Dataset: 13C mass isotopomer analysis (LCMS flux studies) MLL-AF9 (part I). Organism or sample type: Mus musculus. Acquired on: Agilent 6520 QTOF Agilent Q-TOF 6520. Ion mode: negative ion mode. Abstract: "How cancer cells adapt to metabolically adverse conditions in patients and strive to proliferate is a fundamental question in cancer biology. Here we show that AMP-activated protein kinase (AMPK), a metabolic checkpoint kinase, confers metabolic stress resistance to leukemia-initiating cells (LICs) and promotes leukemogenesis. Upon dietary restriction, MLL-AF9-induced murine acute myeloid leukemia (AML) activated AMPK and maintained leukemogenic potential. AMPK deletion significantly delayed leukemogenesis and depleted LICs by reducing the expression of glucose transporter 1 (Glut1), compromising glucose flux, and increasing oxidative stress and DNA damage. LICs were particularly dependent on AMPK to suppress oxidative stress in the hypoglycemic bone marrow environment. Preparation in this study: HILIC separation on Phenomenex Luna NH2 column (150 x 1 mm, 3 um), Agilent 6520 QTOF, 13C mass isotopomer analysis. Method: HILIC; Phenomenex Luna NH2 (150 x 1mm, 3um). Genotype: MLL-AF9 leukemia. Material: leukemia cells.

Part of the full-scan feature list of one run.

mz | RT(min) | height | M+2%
465.150 | 13.75 | 1.8e3 | -
422.111 | 13.75 | 1.3e3 | -
330.080 | 13.76 | 1.9e3 | -
580.256 | 13.76 | 1.6e3 | -
329.921 | 13.80 | 2.1e3 | -
285.097 | 13.80 | 1.3e3 | -
356.993 | 13.80 | 1.2e3 | -
460.228 | 13.81 | 1.3e3 | -
261.056 | 13.83 | 1.7e3 | -
209.934 | 13.83 | 1.5e3 | -
303.076 | 13.83 | 1.3e3 | -
210.931 | 13.85 | 5.2e3 | -
174.987 | 13.85 | 1.4e3 | -
161.841 | 13.86 | 3.8e3 | -
234.921 | 13.86 | 2.7e3 | -
214.914 | 13.86 | 2.1e3 | -
458.219 | 13.86 | 1.6e3 | -
329.918 | 13.88 | 2.0e3 | -
390.127 | 13.88 | 1.2e3 | -
136.935 | 13.90 | 2.4e3 | -
444.238 | 13.90 | 1.4e3 | -
488.271 | 13.90 | 1.2e3 | -
292.893 | 13.91 | 1.4e3 | -
378.133 | 13.93 | 4.7e3 | -
805.988 | 13.93 | 4.0e3 | -
997.014 | 13.93 | 1.7e3 | -
320.092 | 13.93 | 1.7e3 | -
286.911 | 13.95 | 4.2e3 | -
234.925 | 13.95 | 2.5e3 | -
253.048 | 13.95 | 2.4e3 | -
233.924 | 13.95 | 2.3e3 | -
637.229 | 13.95 | 2.2e3 | -
288.909 | 13.95 | 2.2e3 | -
423.092 | 13.95 | 1.7e3 | -
694.895 | 13.95 | 1.6e3 | -
173.957 | 13.95 | 1.4e3 | -
164.835 | 13.96 | 1.2e3 | -
260.918 | 13.98 | 4.3e3 | -
472.245 | 13.98 | 1.8e3 | -
335.901 | 13.98 | 1.8e3 | -
380.905 | 13.98 | 1.7e3 | -
390.128 | 13.98 | 1.6e3 | -
235.180 | 13.98 | 1.4e3 | -
471.254 | 13.98 | 1.3e3 | -
617.237 | 14.00 | 4.7e3 | -
372.133 | 14.00 | 1.5e3 | -
174.989 | 14.01 | 1.7e3 | -
261.055 | 14.03 | 1.5e3 | -
159.844 | 14.05 | 3.6e3 | -
198.953 | 14.05 | 2.3e3 | -
126.904 | 14.05 | 1.4e3 | -
329.092 | 14.06 | 2.3e3 | -
652.211 | 14.06 | 2.0e3 | -
671.229 | 14.06 | 1.6e3 | -
1086.028 | 14.06 | 1.4e3 | -
904.969 | 14.08 | 2.8e3 | -
311.911 | 14.08 | 2.0e3 | -
343.091 | 14.08 | 1.9e3 | -
364.118 | 14.08 | 1.9e3 | -
163.838 | 14.08 | 1.5e3 | -
635.237 | 14.10 | 4.5e3 | -
148.863 | 14.10 | 2.2e3 | -
444.236 | 14.10 | 1.6e3 | -
196.903 | 14.10 | 1.5e3 | -
275.934 | 14.10 | 1.2e3 | -
333.103 | 14.10 | 1.2e3 | -
314.905 | 14.11 | 3.8e3 | -
146.866 | 14.13 | 4.7e3 | -
276.931 | 14.13 | 4.1e3 | -
1086.529 | 14.13 | 1.7e3 | -
429.055 | 14.13 | 1.6e3 | -
374.142 | 14.13 | 1.4e3 | -
128.898 | 14.15 | 1.3e3 | -
195.032 | 14.16 | 2.9e3 | -
529.287 | 14.16 | 1.9e3 | -
513.292 | 14.16 | 1.7e3 | -
905.470 | 14.16 | 1.5e3 | -
147.011 | 14.16 | 1.5e3 | -
670.221 | 14.18 | 4.5e3 | -
405.155 | 14.18 | 3.0e3 | -
329.923 | 14.18 | 2.3e3 | -
210.968 | 14.18 | 1.5e3 | -
415.176 | 14.18 | 1.5e3 | -
503.270 | 14.20 | 2.4e3 | -
640.279 | 14.20 | 2.2e3 | -
501.262 | 14.20 | 2.1e3 | -
489.271 | 14.20 | 1.8e3 | -
579.078 | 14.20 | 1.3e3 | -
155.946 | 14.20 | 1.2e3 | -
635.350 | 14.20 | 1.2e3 | -
327.033 | 14.21 | 2.7e3 | -
162.838 | 14.21 | 2.4e3 | -
270.939 | 14.21 | 2.0e3 | -
317.095 | 14.21 | 2.0e3 | -
177.024 | 14.21 | 1.5e3 | -
460.227 | 14.21 | 1.3e3 | -
347.092 | 14.23 | 2.3e3 | -
248.044 | 14.23 | 1.7e3 | -
423.094 | 14.23 | 1.4e3 | -
522.107 | 14.23 | 1.4e3 | -
